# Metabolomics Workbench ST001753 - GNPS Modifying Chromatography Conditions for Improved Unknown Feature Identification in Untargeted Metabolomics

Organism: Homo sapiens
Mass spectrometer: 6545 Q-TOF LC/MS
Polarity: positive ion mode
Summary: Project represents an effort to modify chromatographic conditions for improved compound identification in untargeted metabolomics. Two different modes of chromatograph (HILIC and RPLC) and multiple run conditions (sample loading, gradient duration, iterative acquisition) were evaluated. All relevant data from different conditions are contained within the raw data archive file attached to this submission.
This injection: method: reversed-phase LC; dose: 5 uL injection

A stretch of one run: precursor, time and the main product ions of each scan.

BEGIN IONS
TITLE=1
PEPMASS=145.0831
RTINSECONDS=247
56.942 14
56.964 17
57.934 26
68.935 17
71.069 16
71.929 100
72.937 56
84.943 61
84.956 44
86.936 16
88.930 25
91.053 23
95.936 18
100.957 15
END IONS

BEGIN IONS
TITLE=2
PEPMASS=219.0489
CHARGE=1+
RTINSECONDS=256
67.979 6
84.957 11
84.996 90
87.044 17
98.065 6
128.871 10
129.022 100
136.036 4
162.001 13
173.047 41
174.962 19
200.933 7
201.100 9
END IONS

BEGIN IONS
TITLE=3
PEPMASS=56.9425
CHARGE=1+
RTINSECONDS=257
41.025 3
42.034 6
56.942 100
END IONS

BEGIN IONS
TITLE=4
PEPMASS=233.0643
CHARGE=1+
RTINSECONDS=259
101.113 13
126.877 75
126.898 9
128.869 100
128.904 4
129.015 26
148.947 69
151.866 36
156.920 30
160.041 65
173.069 37
188.914 20
191.144 53
END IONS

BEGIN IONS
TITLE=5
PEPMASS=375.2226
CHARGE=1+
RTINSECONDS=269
86.096 100
129.099 27
130.064 23
157.096 17
180.109 14
213.051 17
222.997 18
224.137 16
254.157 17
258.139 17
272.125 12
287.186 18
335.121 13
340.107 23
END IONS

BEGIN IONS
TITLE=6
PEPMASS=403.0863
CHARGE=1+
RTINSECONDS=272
97.066 16
155.078 9
162.053 21
165.000 8
214.921 7
224.030 100
227.134 14
249.020 8
326.055 13
343.107 10
348.815 11
357.074 14
359.080 9
383.078 19
END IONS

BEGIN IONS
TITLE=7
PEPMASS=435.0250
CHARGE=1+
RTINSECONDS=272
96.935 32
102.053 42
124.037 39
142.048 100
158.044 34
168.023 47
229.981 58
255.966 32
273.981 67
290.084 72
311.733 36
347.040 48
391.045 49
409.211 36
END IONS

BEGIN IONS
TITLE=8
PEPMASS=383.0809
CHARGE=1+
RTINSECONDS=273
112.095 20
129.100 41
182.959 19
208.975 43
247.235 23
255.983 51
257.190 14
269.122 25
270.975 23
308.952 35
356.282 30
362.869 14
365.808 34
383.078 100
END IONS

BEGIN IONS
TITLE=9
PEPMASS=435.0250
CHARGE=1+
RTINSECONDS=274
102.052 61
124.088 57
142.033 80
142.045 81
206.009 38
212.096 31
226.027 41
267.023 52
276.106 100
286.998 27
289.974 36
290.086 43
322.115 31
353.812 53
END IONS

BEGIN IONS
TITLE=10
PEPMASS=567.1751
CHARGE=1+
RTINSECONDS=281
120.063 36
164.980 26
251.144 30
266.156 100
287.102 75
336.063 28
453.223 68
492.756 35
517.411 62
521.053 37
524.294 50
534.918 39
552.742 47
558.774 49
END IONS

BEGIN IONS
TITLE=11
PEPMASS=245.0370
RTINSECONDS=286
55.935 11
70.029 6
72.079 6
112.114 4
114.946 3
120.970 3
126.985 6
134.989 7
135.119 5
160.968 5
162.983 100
190.988 10
204.009 31
END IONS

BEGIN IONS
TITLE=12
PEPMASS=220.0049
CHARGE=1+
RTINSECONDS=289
69.071 6
72.937 83
95.046 11
120.973 23
135.038 18
150.987 7
163.955 22
173.045 27
174.045 17
174.087 11
174.989 24
178.978 100
179.026 56
202.086 36
END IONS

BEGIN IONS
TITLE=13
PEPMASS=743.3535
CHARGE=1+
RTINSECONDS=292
167.059 9
251.146 5
252.156 11
317.121 8
449.140 4
454.170 4
493.214 8
609.769 5
636.300 5
654.314 3
714.251 9
715.590 3
726.247 4
743.355 100
END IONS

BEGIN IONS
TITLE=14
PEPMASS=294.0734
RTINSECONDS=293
129.103 10
132.065 3
133.065 7
136.050 4
148.027 4
151.030 4
160.055 4
161.061 11
165.109 9
172.863 5
180.993 4
203.997 3
249.007 100
251.022 80
END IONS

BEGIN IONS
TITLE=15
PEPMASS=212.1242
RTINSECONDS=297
56.964 17
84.938 24
85.939 5
96.051 23
97.967 21
105.031 4
122.905 16
147.907 21
151.864 100
166.119 25
END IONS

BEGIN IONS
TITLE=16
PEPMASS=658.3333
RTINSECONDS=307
136.073 10
210.162 10
434.998 6
474.101 6
527.748 9
598.690 16
599.955 6
600.333 12
607.339 8
613.671 16
614.815 15
630.332 12
639.963 6
658.330 100
END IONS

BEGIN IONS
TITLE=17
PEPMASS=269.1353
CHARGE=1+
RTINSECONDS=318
110.070 49
121.075 36
123.040 100
148.036 30
165.065 45
172.107 37
198.090 69
204.906 34
208.005 27
212.165 42
223.133 45
236.833 42
237.084 29
250.882 46
END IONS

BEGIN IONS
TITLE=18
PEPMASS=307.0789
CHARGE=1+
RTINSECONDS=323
58.992 38
70.062 25
85.031 100
119.048 40
144.007 35
175.105 35
200.800 59
228.018 56
230.083 19
247.021 18
253.121 48
276.061 60
277.049 84
289.887 41
END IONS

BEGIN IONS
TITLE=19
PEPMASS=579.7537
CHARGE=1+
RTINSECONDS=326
83.059 53
160.097 45
205.096 40
205.117 100
254.147 40
329.096 47
427.195 43
448.082 65
495.051 73
537.990 92
543.276 51
556.770 40
564.753 56
579.760 45
END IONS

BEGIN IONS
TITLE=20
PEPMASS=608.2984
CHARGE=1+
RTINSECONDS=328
72.079 62
136.077 67
147.113 75
218.085 96
268.164 52
350.078 35
366.157 58
437.296 38
531.288 47
533.778 37
547.250 100
566.132 61
584.255 44
599.056 61
END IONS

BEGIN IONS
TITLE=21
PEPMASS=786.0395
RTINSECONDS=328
147.110 9
240.133 17
327.095 9
386.156 12
587.221 15
715.892 9
732.233 12
737.660 13
741.721 10
744.737 13
745.418 8
763.345 13
780.358 50
786.030 100
END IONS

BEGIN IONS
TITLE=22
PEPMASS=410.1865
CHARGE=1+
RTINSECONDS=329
70.066 38
110.068 12
115.959 32
120.077 40
157.106 30
170.129 10
251.092 12
262.146 9
286.110 32
288.965 25
307.041 21
335.710 17
367.013 8
410.183 100
END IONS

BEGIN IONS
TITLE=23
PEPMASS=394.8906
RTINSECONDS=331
115.086 14
129.102 22
158.092 18
179.155 23
197.162 14
225.158 39
251.142 17
261.111 19
308.190 17
340.199 26
348.881 17
356.146 16
357.720 100
358.225 35
END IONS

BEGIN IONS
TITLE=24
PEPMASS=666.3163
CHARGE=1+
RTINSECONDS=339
45.033 52
133.086 74
380.880 37
429.093 57
473.197 52
473.260 100
499.268 39
516.216 49
531.525 59
549.212 45
597.836 44
601.672 52
644.750 68
666.313 64
END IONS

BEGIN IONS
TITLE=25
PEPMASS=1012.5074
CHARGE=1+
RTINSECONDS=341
217.086 4
440.171 2
515.525 3
654.792 7
747.361 2
748.238 2
844.422 23
845.414 3
912.706 4
981.232 4
983.800 2
994.223 2
1000.161 6
1012.503 100
END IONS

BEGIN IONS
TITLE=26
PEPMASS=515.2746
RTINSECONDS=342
70.067 22
129.098 13
130.066 22
159.090 25
185.088 15
297.928 14
299.143 18
299.178 24
357.722 21
407.218 17
427.233 16
443.697 24
512.801 14
515.274 100
END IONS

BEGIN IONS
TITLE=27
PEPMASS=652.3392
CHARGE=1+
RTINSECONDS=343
70.063 71
213.086 50
351.218 39
355.061 31
429.086 45
459.079 59
472.712 34
541.869 100
570.662 39
572.969 39
591.049 73
626.056 83
632.813 74
644.280 89
END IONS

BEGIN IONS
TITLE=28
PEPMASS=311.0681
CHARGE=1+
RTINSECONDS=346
81.033 39
123.079 30
140.979 23
144.971 28
150.964 26
169.075 53
173.118 24
215.139 35
229.063 53
234.225 25
246.183 25
263.045 74
265.060 35
267.079 100
END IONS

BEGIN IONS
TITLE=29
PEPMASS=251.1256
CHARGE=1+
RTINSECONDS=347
55.935 81
77.036 59
98.982 100
100.931 40
121.083 38
135.050 98
135.077 75
149.095 57
160.863 90
163.038 42
168.041 28
193.082 88
234.120 39
251.122 94
END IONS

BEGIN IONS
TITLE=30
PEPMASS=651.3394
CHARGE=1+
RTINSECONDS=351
70.066 59
136.076 27
182.079 72
183.082 29
239.103 50
434.900 20
440.177 100
467.248 50
470.757 20
554.298 93
554.806 30
602.821 27
603.316 23
639.986 26
END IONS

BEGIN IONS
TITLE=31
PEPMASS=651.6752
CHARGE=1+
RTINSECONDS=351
70.065 35
136.074 34
145.061 32
182.080 100
202.079 34
239.103 38
296.121 33
402.225 33
440.173 55
504.952 69
505.290 38
554.308 32
554.799 41
647.724 32
END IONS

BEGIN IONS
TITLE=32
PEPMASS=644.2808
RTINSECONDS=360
251.146 5
273.130 2
575.254 3
599.761 2
614.257 9
614.773 4
628.767 5
629.274 20
629.778 18
630.275 3
635.278 11
635.771 10
636.321 3
644.280 100
END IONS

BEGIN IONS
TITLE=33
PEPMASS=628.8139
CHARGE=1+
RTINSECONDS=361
251.151 4
411.232 3
589.294 4
598.292 6
598.784 3
604.291 3
613.307 3
613.805 3
618.304 6
618.809 7
619.307 7
619.804 8
620.306 3
628.813 100
END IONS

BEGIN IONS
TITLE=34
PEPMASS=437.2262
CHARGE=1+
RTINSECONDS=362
86.094 44
132.007 22
166.061 24
173.128 19
175.115 17
178.888 28
195.085 30
233.136 16
234.122 41
250.165 32
251.150 100
331.070 26
355.248 29
437.228 89
END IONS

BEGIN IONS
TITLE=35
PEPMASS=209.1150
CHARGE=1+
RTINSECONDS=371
55.935 36
67.053 58
70.063 25
81.032 36
97.063 57
105.068 12
111.043 39
118.914 36
128.905 18
144.915 100
162.903 68
166.027 12
167.103 29
188.907 17
END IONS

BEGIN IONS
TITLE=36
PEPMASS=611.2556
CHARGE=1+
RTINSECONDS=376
215.139 71
356.067 93
357.068 53
398.279 63
431.309 50
524.657 37
541.215 65
546.993 61
559.276 84
561.237 53
580.306 53
590.961 66
591.323 47
593.255 100
END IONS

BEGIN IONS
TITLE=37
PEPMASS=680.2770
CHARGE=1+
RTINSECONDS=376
184.067 49
244.112 37
324.145 81
419.230 69
454.195 90
455.946 48
477.262 100
477.748 36
526.204 33
543.217 25
584.959 37
635.087 33
646.161 75
680.268 72
END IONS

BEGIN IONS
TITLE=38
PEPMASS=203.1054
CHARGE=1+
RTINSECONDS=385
55.934 76
79.052 14
86.953 17
118.035 17
127.052 60
129.067 27
141.865 16
142.160 100
143.162 89
143.860 58
157.068 38
157.101 86
170.861 12
175.105 55
END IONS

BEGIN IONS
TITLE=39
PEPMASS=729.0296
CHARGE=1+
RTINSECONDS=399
86.097 70
106.047 6
211.143 7
367.230 13
396.686 9
540.607 7
591.657 8
596.953 19
597.288 100
597.617 35
627.113 7
656.310 7
713.329 8
729.022 14
END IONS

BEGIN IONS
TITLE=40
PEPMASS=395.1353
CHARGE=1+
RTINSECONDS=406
95.050 17
113.026 12
113.058 19
141.016 7
169.133 7
173.095 14
191.106 100
223.106 13
243.175 7
261.109 9
286.149 8
307.111 8
341.136 8
346.163 8
END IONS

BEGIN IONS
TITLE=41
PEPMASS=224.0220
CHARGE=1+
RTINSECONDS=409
69.034 84
69.068 26
93.069 43
121.061 100
121.116 4
124.020 18
143.856 5
151.865 53
153.016 59
164.906 34
167.860 28
END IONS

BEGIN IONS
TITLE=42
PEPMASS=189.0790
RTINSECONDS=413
55.018 5
56.965 5
70.957 18
72.937 9
92.058 9
105.068 8
112.899 12
128.867 5
130.065 100
134.086 3
147.077 4
161.094 4
END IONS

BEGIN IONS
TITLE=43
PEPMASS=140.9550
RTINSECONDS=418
55.945 59
56.942 37
58.943 14
67.935 100
69.956 15
70.942 10
81.957 8
83.048 12
84.929 19
85.063 9
98.962 11
99.935 21
99.962 11
122.949 41
END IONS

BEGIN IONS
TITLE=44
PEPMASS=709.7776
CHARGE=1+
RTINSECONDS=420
236.108 67
240.131 60
325.162 28
446.159 34
488.184 25
523.186 84
588.305 36
599.695 23
611.797 39
642.698 29
648.221 59
663.178 23
692.641 34
700.750 100
END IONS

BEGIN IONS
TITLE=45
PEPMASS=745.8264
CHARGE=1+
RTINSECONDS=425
143.116 4
234.143 9
291.167 4
473.267 4
483.117 6
652.268 4
697.528 7
728.785 5
730.329 5
736.597 7
736.822 25
737.317 13
737.818 8
745.826 100
END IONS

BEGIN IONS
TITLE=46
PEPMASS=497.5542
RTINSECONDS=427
84.043 61
86.096 37
113.963 24
123.116 28
143.117 100
186.085 33
259.097 25
303.132 28
315.019 32
354.075 24
403.180 48
449.742 35
481.294 32
489.699 48
END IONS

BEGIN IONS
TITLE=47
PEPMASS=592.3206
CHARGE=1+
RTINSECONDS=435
253.139 9
254.149 8
308.087 6
343.167 15
344.171 30
345.162 11
355.071 12
417.873 10
466.226 7
546.746 15
583.961 10
586.595 8
590.065 6
592.320 100
END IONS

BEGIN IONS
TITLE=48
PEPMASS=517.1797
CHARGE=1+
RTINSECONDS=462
129.099 86
164.104 52
221.857 70
241.081 85
281.071 68
282.079 100
310.123 62
339.083 49
396.129 71
430.799 76
447.078 55
449.058 80
457.282 78
499.480 47
END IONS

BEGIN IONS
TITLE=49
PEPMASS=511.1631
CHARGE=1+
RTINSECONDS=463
43.018 93
123.079 35
189.087 41
260.914 33
267.772 29
277.048 94
289.016 27
335.183 28
360.842 98
365.185 48
391.133 100
407.242 69
456.832 87
466.191 51
END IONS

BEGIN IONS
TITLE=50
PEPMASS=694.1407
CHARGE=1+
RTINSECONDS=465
368.998 93
501.109 65
516.268 45
584.815 85
587.572 44
600.830 37
609.071 100
630.372 59
644.250 34
648.753 44
653.162 41
661.819 54
682.395 35
691.712 67
END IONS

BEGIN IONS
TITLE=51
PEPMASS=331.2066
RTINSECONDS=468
44.050 5
72.939 4
79.055 4
95.040 3
95.060 100
98.984 4
107.062 3
121.039 66
136.086 5
164.082 33
212.036 3
245.150 3
331.208 30
END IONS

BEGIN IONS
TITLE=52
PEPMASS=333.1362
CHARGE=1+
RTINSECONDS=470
95.060 100
96.063 45
121.040 51
122.042 17
164.080 18
165.085 24
315.122 3
END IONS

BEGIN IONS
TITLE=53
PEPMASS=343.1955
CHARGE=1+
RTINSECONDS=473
86.006 79
95.049 55
106.065 62
127.074 69
139.109 47
147.114 85
158.096 100
163.075 95
177.072 79
204.816 59
255.126 58
266.794 64
270.870 84
285.085 73
END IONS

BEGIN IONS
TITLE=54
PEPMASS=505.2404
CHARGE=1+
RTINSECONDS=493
84.008 28
97.062 40
147.060 47
199.017 43
232.834 27
287.129 37
325.778 32
329.203 30
330.208 26
353.812 29
370.920 40
384.263 26
405.088 31
505.240 100
END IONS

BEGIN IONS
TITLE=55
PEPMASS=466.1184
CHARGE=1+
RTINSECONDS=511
43.019 46
115.965 25
163.967 23
207.089 35
269.079 34
283.063 32
312.102 31
326.111 23
327.125 100
345.138 35
346.142 21
355.259 22
425.089 36
448.307 28
END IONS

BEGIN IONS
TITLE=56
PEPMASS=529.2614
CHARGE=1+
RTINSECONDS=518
115.957 17
165.087 17
166.916 13
324.109 26
335.251 22
339.006 13
353.183 14
353.225 100
361.846 27
407.123 14
430.094 17
485.738 19
511.054 12
529.257 37
END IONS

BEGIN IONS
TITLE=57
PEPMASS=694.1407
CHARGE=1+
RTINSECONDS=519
109.063 49
197.064 62
232.905 30
241.137 97
343.108 31
464.273 50
466.286 37
469.015 29
477.019 42
531.015 29
597.932 42
604.019 100
611.930 34
676.139 31
END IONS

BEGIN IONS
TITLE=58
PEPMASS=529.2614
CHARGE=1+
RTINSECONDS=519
177.947 43
273.219 52
301.216 66
335.217 30
353.231 81
356.244 29
361.028 24
450.700 22
470.943 24
475.129 45
477.094 27
487.970 22
496.815 24
529.256 100
END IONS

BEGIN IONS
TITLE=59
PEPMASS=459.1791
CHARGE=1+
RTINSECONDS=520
74.061 14
88.998 16
99.040 12
123.078 14
142.939 100
175.893 14
253.141 12
255.215 15
279.141 10
309.032 7
310.134 14
363.792 12
367.795 8
439.036 10
END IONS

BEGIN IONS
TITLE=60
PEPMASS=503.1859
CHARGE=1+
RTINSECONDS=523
92.049 73
115.037 61
263.088 55
272.011 47
367.003 53
399.167 46
403.795 62
415.031 62
438.938 44
441.171 100
443.144 44
459.180 95
485.160 89
503.183 71
END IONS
